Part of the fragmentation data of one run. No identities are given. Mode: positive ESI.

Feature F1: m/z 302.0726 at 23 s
112.895,100; 136.939,90; 138.938,40; 137.943,39; 219.946,35;
220.941,19; 170.853,13; 218.940,10; 244.787,10; 186.827,8;
244.954,7; 202.970,7; 228.809,6; 203.978,4

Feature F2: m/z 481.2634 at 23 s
136.940,100; 218.943,67; 316.921,65; 300.947,59; 481.262,46;
234.917,19; 382.950,13; 398.923,9; 284.972,7; 202.968,6

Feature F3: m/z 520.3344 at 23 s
112.896,100; 520.335,87; 114.893,72; 166.950,59; 268.829,58;
503.307,54; 294.873,38; 422.868,36; 340.010,35; 270.827,32;
176.009,30; 136.939,30; 258.003,28; 324.887,25

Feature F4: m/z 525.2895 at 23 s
525.288,100; 278.899,28; 114.894,14; 442.906,13; 360.963,12;
112.895,11; 262.926,10; 426.763,7; 427.943,7; 443.913,6;
360.900,6; 268.831,5; 292.873,5; 136.940,5

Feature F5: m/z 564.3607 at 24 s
466.784,100; 294.874,55; 292.875,52; 302.945,46; 112.896,39;
136.940,36; 482.928,34; 300.948,32; 114.892,30; 286.804,29;
466.951,29; 138.937,28; 318.920,26; 270.828,25

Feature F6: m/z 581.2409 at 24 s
482.926,100; 318.919,82; 136.939,60; 300.947,49; 138.938,49;
218.943,46; 302.945,44; 220.941,43; 400.922,33; 316.921,33;
480.927,29; 236.915,26; 581.243,26; 498.899,24

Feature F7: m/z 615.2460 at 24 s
615.252,100; 136.939,94; 234.917,70; 112.896,67; 318.919,67;
292.874,67; 218.943,62; 138.937,60; 236.914,59; 516.874,59;
294.872,57; 336.890,56; 334.891,50; 517.853,50

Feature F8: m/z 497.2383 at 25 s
136.940,100; 316.921,77; 218.943,62; 497.237,49; 234.917,46;
300.947,27; 398.925,24; 332.895,19; 414.899,6; 317.924,3

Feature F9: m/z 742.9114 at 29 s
742.909,100; 300.944,99; 464.956,95; 562.926,93; 578.911,87;
480.923,71; 316.922,71; 644.928,61; 283.048,58; 463.029,54;
645.011,53; 398.923,47; 292.872,46; 562.756,46

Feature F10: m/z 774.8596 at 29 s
774.856,100; 316.921,70; 594.880,59; 676.880,57; 496.903,54;
578.904,41; 332.893,31; 676.946,27; 398.928,27; 480.932,26;
234.916,25; 425.139,24; 300.945,19; 414.896,18

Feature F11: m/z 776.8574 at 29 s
776.853,100; 580.902,58; 678.881,58; 618.834,55; 340.881,39;
438.855,38; 482.931,36; 480.926,34; 596.873,33; 318.918,33;
292.873,32; 679.072,30; 580.995,28; 176.875,28

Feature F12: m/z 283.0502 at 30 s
283.050,100; 181.085,22; 119.049,15; 223.098,12; 91.054,4;
265.104,2; 171.019,2; 209.122,2; 163.075,2; 81.072,2;
265.181,1; 160.902,1; 137.098,1; 135.081,1

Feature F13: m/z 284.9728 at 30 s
202.969,100; 120.967,58; 284.969,42; 267.195,17; 243.194,11;
147.089,8; 186.993,8; 112.896,8; 243.111,8; 235.132,7;
228.090,7; 225.179,7; 249.183,6; 225.151,6

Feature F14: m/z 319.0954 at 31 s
319.095,100; 138.939,42; 136.940,27; 220.941,21; 236.913,14;
218.943,12; 274.911,8; 94.930,7; 176.876,5; 233.035,5;
301.213,4; 160.902,3; 178.876,3; 221.033,3

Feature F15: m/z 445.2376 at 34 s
271.205,100; 445.235,89; 253.194,48; 59.063,14; 194.118,13;
427.283,9; 159.117,8; 409.310,8; 224.106,7; 157.103,6;
406.954,6; 143.087,6; 183.115,5; 427.323,5

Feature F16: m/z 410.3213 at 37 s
357.280,100; 375.289,17; 221.156,9; 215.180,9; 339.273,8;
189.166,6; 229.202,5; 181.125,4; 275.202,4; 393.317,3;
261.185,3; 95.085,3; 229.161,3; 121.100,3

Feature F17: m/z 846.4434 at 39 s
415.212,100; 432.239,44; 846.441,16; 119.086,15; 281.139,8;
135.081,4

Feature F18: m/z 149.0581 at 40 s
149.059,100; 105.035,80; 77.040,61; 121.028,16; 65.041,15;
51.026,9; 53.044,6; 95.052,4; 133.065,3; 50.019,2

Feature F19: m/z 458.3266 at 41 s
441.211,100; 119.086,62; 405.333,11; 387.321,9; 423.316,8;
135.079,8; 441.346,6; 405.300,5; 120.089,5; 458.333,4;
307.135,3; 453.162,3; 88.112,3; 423.356,3

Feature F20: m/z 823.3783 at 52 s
437.193,100; 823.381,50; 409.173,28; 453.168,12; 455.166,10;
454.173,5; 438.196,4; 408.185,3; 439.200,3; 407.187,2

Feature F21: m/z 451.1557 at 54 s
395.102,100; 331.131,94; 377.094,43; 387.193,40; 434.179,36;
175.015,34; 433.153,30; 339.036,20; 337.117,20; 165.030,17;
275.066,16; 321.029,15; 415.363,11; 338.027,9

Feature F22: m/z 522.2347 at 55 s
449.149,100; 393.087,38; 522.238,14; 337.025,13; 505.217,9;
260.992,7; 437.193,3

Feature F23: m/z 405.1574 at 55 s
349.097,100; 405.161,63; 293.034,23; 175.015,19; 119.024,5;
388.193,5; 387.323,4; 133.065,4; 261.111,4; 227.046,3;
361.236,2

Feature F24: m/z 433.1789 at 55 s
416.216,100; 119.086,53; 120.089,24; 135.081,19; 282.141,16;
136.084,10; 433.175,10; 281.138,8; 133.064,6; 134.068,5;
107.087,3; 415.320,3; 398.204,2

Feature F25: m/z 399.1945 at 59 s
343.130,100; 399.194,67; 287.068,22; 119.085,19; 227.046,10;
235.148,6; 83.049,5; 338.967,5; 283.109,5; 175.014,4;
129.069,3

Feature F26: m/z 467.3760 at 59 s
450.152,100; 431.352,93; 394.091,89; 467.373,89; 449.363,69;
407.157,61; 413.341,48; 351.096,43; 403.356,28; 338.027,25;
393.086,19; 389.342,16; 337.025,15; 291.233,9

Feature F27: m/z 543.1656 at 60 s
543.170,100; 184.073,66; 487.106,38; 525.319,21; 185.076,16;
104.108,11; 526.187,9; 470.122,9; 230.248,7; 231.249,4;
125.000,4; 456.288,3; 86.098,3; 105.110,2

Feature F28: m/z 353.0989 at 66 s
353.099,100; 271.163,10; 279.103,9; 321.240,8; 336.290,5;
303.229,4; 232.915,4; 293.159,4; 133.063,3; 335.260,3;
321.205,3; 321.178,3; 317.239,3; 195.120,2

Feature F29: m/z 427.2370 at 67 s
427.236,100; 59.063,25; 329.118,12; 119.086,11; 262.977,6;
385.180,4; 88.111,3; 123.116,3; 88.122,3; 133.063,2;
104.994,2; 395.269,2; 391.319,2; 171.080,2

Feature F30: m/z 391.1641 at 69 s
149.022,100; 391.166,83; 331.044,55; 167.036,17; 287.055,15;
373.312,11; 241.115,9; 225.057,8; 355.257,8; 335.104,6;
269.047,4; 261.148,4; 121.029,4; 373.270,4

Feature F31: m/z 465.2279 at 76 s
465.225,100; 405.168,41; 447.347,2; 429.340,2; 377.180,2;
411.325,1; 301.141,1; 184.072,1; 331.149,1; 229.153,1;
447.362,1; 389.302,1; 313.246,1

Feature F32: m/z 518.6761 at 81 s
184.073,100; 459.241,86; 455.187,41; 500.386,32; 461.214,23;
473.199,23; 500.320,23; 483.394,22; 146.982,20; 104.110,19;
381.300,14; 501.407,14; 465.377,13; 456.187,13

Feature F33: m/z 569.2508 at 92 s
510.267,100; 569.253,55; 509.263,14; 104.108,7; 146.981,7;
386.273,4; 364.294,4; 184.074,4; 466.240,3; 567.527,2

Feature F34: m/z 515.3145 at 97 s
515.314,100; 478.329,13; 104.108,12; 485.775,6; 478.259,4;
431.186,3; 313.273,3; 240.099,3; 486.277,3; 479.331,2;
162.945,2; 419.184,2; 86.098,2; 476.775,2

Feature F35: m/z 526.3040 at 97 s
526.303,100; 104.107,17; 518.318,8; 419.188,7; 203.005,6;
262.078,5; 398.181,4; 509.395,4; 483.247,3; 467.277,3;
341.983,3; 146.983,3; 517.362,2; 478.249,2

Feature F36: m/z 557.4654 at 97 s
372.230,100; 371.227,76; 133.085,35; 540.417,26; 89.060,26;
177.111,20; 178.115,10; 134.089,10; 522.421,7; 527.305,5;
327.201,5; 221.137,4; 328.207,4; 504.414,4

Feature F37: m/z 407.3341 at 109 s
325.213,100; 239.150,69; 407.332,63; 347.192,31; 389.344,21;
149.022,21; 389.305,19; 133.085,17; 177.109,14; 325.233,14;
89.062,13; 155.012,9; 88.112,7; 184.078,6

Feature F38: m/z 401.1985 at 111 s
401.198,100; 341.092,9; 319.197,8; 337.206,6; 359.187,5;
281.180,4; 341.186,3; 343.196,3; 383.281,2; 85.031,1;
299.189,1; 157.099,1; 107.089,1; 352.292,1

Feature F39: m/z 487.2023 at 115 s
487.202,100; 219.055,18; 353.130,10; 469.403,2; 469.298,2;
157.063,1; 443.324,1; 275.141,1; 184.072,1; 469.416,1;
428.285,1; 416.359,1; 124.998,1; 339.278,1

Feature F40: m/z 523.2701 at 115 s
184.074,100; 505.350,42; 185.077,29; 104.108,22; 125.000,7;
105.111,5; 340.294,5; 521.679,4; 86.097,4; 446.275,3;
258.111,2

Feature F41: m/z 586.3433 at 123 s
527.255,100; 504.341,38; 104.108,38; 445.270,25; 423.226,24;
533.463,19; 299.255,10; 526.323,9; 584.472,8; 528.352,8;
515.444,7; 469.275,6; 123.116,6; 297.243,5

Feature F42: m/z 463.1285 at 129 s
281.052,100; 297.085,72; 223.063,65; 207.033,56; 445.367,43;
371.097,31; 446.120,29; 265.019,26; 299.060,26; 428.324,22;
225.044,22; 355.072,20; 446.337,17; 445.346,11

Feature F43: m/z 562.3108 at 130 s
503.253,100; 531.275,19; 162.955,19; 74.098,12; 119.085,8;
341.310,8; 445.266,7; 397.209,7; 545.422,6; 502.328,6;
544.446,5; 441.212,5; 433.154,5; 263.129,4

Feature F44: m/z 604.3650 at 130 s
604.363,100; 546.356,15; 74.098,13; 487.276,3; 531.281,3;
471.288,3; 341.306,2; 587.475,2; 368.160,2; 146.979,1;
569.328,1; 568.432,1; 531.262,1; 485.265,1

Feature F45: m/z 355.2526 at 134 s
295.196,100; 313.207,46; 331.217,9; 263.239,4; 245.228,4;
337.275,2; 323.264,2

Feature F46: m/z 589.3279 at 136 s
589.330,100; 59.063,20; 531.278,1; 553.258,1

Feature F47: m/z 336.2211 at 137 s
295.195,100; 313.204,59; 331.211,8; 336.223,8; 89.059,3;
150.027,2

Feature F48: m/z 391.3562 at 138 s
391.357,100; 149.023,74; 167.032,13; 279.165,7; 95.084,5;
67.057,4; 59.063,4; 57.072,4; 321.274,4; 331.045,4;
81.072,4; 151.147,4; 113.133,4; 331.149,4

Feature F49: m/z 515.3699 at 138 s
515.371,100; 265.178,20; 247.167,18; 273.181,17; 291.191,10;
497.373,4; 395.238,4; 265.199,4; 455.204,3; 455.189,3;
171.030,1; 100.112,1; 245.159,1; 497.426,1

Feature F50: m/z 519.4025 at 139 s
519.400,100; 460.252,23; 459.201,14; 501.391,9; 459.247,9;
239.162,7; 146.982,5; 321.237,3; 303.228,3; 181.085,2;
313.274,2; 104.105,2; 484.384,2; 389.349,2

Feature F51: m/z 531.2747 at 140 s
531.276,100; 119.086,66; 133.064,12; 411.180,7; 397.202,7;
472.288,6; 307.119,4; 235.148,3; 263.128,3; 472.313,2;
243.100,2; 237.163,1

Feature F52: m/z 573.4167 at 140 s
453.185,100; 471.197,52; 555.438,43; 513.329,42; 537.425,16;
385.347,16; 514.315,15; 459.343,12; 571.641,11; 538.418,11;
279.231,10; 452.161,7; 146.984,7; 543.341,7

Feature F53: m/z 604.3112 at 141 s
546.354,100; 604.313,94; 487.281,42; 104.108,5; 587.404,5;
146.981,3; 443.255,2; 433.254,2; 74.096,2

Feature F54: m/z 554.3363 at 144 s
554.337,100; 545.395,39; 537.190,30; 321.032,16; 104.107,16;
377.092,14; 506.290,14; 498.348,11; 262.082,10; 203.009,8;
433.147,8; 496.339,7; 420.187,7; 546.348,6

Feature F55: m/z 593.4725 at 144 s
593.474,100; 575.466,20; 557.460,12; 403.359,7; 558.459,7;
576.464,6; 533.352,4; 475.381,3; 389.346,3; 279.231,3;
305.238,2; 295.225,2; 195.135,1; 529.468,1

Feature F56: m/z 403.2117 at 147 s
403.213,100; 321.213,35; 339.224,16; 386.293,8; 343.202,5;
284.271,4; 137.136,4; 343.220,4; 156.960,1

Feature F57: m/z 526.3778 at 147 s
526.378,100; 184.074,28; 508.368,15; 185.077,12; 186.079,8;
104.108,7; 105.112,3; 125.001,2; 343.314,1; 86.098,1;
524.695,1; 506.361,1; 106.114,1; 449.293,1

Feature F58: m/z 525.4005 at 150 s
184.074,100; 507.365,67; 185.077,42; 104.108,30; 105.111,10;
342.309,9; 125.001,8; 86.098,6; 523.689,5; 258.111,4;
448.291,4; 341.306,2; 166.063,2

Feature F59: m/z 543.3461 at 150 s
543.346,100; 506.362,14; 104.108,12; 513.810,5; 341.305,4;
184.075,4; 514.308,4; 506.292,3; 459.218,3; 507.368,2;
503.246,2; 477.229,2; 447.216,2; 162.947,2

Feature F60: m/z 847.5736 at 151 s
847.570,100; 546.354,39; 763.455,10; 487.279,6; 547.359,5;
104.107,4; 817.528,4; 184.075,3; 829.539,3; 565.336,2;
625.319,2; 488.281,2; 706.458,1; 564.341,1

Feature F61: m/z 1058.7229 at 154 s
1058.723,100; 581.243,34; 525.183,21; 393.087,8; 546.353,7;
637.310,7; 469.116,6; 337.025,6; 524.369,3; 917.968,3;
562.322,2; 797.049,2; 547.356,2; 421.232,2

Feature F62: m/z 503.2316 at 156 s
377.091,100; 503.232,65; 321.030,41; 433.155,28; 485.401,21;
467.389,16; 147.020,13; 447.172,11; 443.389,10; 355.256,7;
263.205,6; 223.186,5; 383.291,5; 241.068,5

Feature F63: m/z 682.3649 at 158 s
682.364,100; 637.306,22; 581.244,13; 525.182,3; 337.023,1

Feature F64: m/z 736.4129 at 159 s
736.411,100; 100.113,13; 665.287,1; 656.283,1; 83.087,1

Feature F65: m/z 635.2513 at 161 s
553.259,100; 355.214,78; 619.480,75; 373.228,70; 581.243,32;
617.443,25; 355.230,19; 633.471,8; 184.074,7; 361.157,6;
339.247,6

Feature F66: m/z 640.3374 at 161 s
584.253,100; 583.249,30; 528.189,21; 527.187,13; 395.093,6;
339.029,4; 394.090,4; 396.093,4; 471.124,4; 526.187,3;
582.248,3; 472.127,3; 338.026,3

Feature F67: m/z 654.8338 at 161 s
638.310,100; 582.249,34; 637.307,25; 581.245,17; 526.185,9;
525.182,3; 393.088,2; 337.025,2

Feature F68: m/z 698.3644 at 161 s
638.311,100; 582.247,34; 637.307,12; 581.244,7; 526.184,6;
525.181,3

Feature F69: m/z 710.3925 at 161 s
710.395,100; 74.098,15; 582.247,10; 581.243,5; 638.305,5;
526.189,4; 525.180,2; 637.305,2; 708.091,2; 337.030,2;
659.294,1; 393.091,1; 661.294,1; 527.390,1

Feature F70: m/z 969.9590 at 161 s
969.954,100; 659.287,31; 660.293,18; 643.315,11; 651.805,9;
661.322,9; 644.318,6; 651.300,4; 662.329,3; 660.811,2;
652.307,2; 581.243,2; 967.422,1; 967.284,1

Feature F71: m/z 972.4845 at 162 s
637.306,100; 654.334,29; 638.310,17; 972.485,15; 581.242,12;
655.337,6

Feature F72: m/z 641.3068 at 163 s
581.242,100; 525.179,54; 585.257,39; 469.115,20; 393.083,17;
337.022,17; 584.254,13; 529.194,8; 528.189,8; 361.233,5;
239.044,4; 413.054,3; 340.032,3; 396.096,3

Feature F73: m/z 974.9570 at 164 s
637.307,100; 659.289,76; 974.962,64; 581.244,17; 638.310,17;
654.334,15; 660.293,11; 525.181,4; 966.450,4; 655.336,3;
966.952,2; 639.312,2

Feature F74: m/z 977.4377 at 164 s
659.290,100; 977.441,70; 660.293,16; 659.790,2

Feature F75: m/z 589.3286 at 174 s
589.326,100; 59.062,35; 587.431,1; 426.331,1

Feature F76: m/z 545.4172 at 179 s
545.417,100; 435.170,36; 229.003,14; 183.042,8; 485.370,6;
379.106,5; 295.224,4; 527.412,3; 273.181,3; 321.239,3;
265.176,2; 527.478,2; 165.030,1; 486.255,1

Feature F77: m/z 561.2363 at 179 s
561.238,100; 502.300,5; 543.474,3; 525.471,1; 501.297,1;
307.263,1; 309.117,1; 559.581,1; 463.390,1; 405.374,1

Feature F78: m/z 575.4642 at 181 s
575.467,100; 557.457,20; 433.159,5; 539.451,4; 521.433,2;
461.367,2; 389.346,2; 573.640,1; 558.436,1; 175.077,1;
531.280,1; 513.389,1; 171.105,1; 377.089,1

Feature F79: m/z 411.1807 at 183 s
133.064,100; 411.182,79; 329.243,16; 351.290,11; 215.107,9;
333.278,5; 277.108,5; 243.107,4; 379.324,4; 350.945,4;
119.087,4; 105.072,4; 107.085,3; 137.130,2

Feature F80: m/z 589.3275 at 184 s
589.328,100; 59.062,45; 119.083,2; 553.455,1; 571.438,1

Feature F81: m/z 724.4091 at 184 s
724.418,100; 88.112,15; 541.388,6; 665.369,4; 88.075,1

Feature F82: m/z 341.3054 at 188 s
323.225,100; 281.247,46; 341.304,42; 299.256,21; 301.141,15;
263.233,9; 229.039,9; 245.225,9; 253.250,6; 152.061,6;
81.071,6; 97.101,5; 309.275,4; 137.098,4

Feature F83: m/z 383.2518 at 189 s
323.225,100; 341.236,53; 383.254,25; 359.246,7; 301.141,4

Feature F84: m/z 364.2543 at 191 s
329.295,100; 323.226,99; 347.307,51; 341.236,42; 255.259,17;
327.289,13; 359.246,6; 328.296,6; 254.254,6; 253.252,5;
273.267,4; 364.254,3; 57.074,3; 85.105,3

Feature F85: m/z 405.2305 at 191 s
323.226,100; 405.228,89; 341.236,44; 345.300,21; 327.292,15;
359.245,14; 279.232,12; 293.248,9; 195.130,8; 364.252,7;
81.070,6; 67.058,5; 387.321,5; 95.086,4

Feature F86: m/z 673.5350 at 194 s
329.244,100; 673.538,61; 367.283,17; 613.508,7; 389.262,6;
631.513,5

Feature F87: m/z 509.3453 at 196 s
509.346,100; 389.255,7; 492.298,5; 407.268,4; 449.285,3;
477.397,3; 423.274,2; 405.264,2; 449.270,2; 473.418,2;
449.402,2; 491.445,2; 436.238,2; 359.198,2

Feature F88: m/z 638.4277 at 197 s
638.428,100; 582.247,63; 526.184,17; 59.063,16; 621.314,9;
581.243,6; 525.182,5; 337.023,5; 393.086,5; 394.091,4;
354.193,3; 338.028,3; 470.121,3; 525.210,2

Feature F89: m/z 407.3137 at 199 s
407.314,100; 389.346,3; 149.023,3; 179.155,1; 389.373,1;
69.072,1; 253.258,1; 184.078,1; 375.345,1; 81.074,1;
57.072,1; 97.101,1

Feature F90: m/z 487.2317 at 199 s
487.232,100; 329.242,17; 307.248,15; 343.268,11; 367.295,9;
325.259,8; 446.240,8; 469.353,7; 470.357,6; 119.083,5;
469.401,5; 427.309,5; 104.994,4; 445.343,3

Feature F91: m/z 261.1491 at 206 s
98.976,100; 160.034,49; 141.040,37; 99.978,32; 141.005,24;
159.035,21; 201.061,21; 140.000,17; 218.124,16; 56.967,11;
177.046,10; 54.990,8; 201.029,5; 200.058,5

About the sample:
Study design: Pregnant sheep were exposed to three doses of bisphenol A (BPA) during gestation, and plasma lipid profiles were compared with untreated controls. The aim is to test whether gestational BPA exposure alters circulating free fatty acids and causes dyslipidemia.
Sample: run type: pooled QC
Title: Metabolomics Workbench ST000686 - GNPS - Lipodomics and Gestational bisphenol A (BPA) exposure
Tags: Metabolomics Workbench, ST000686, MS analysis
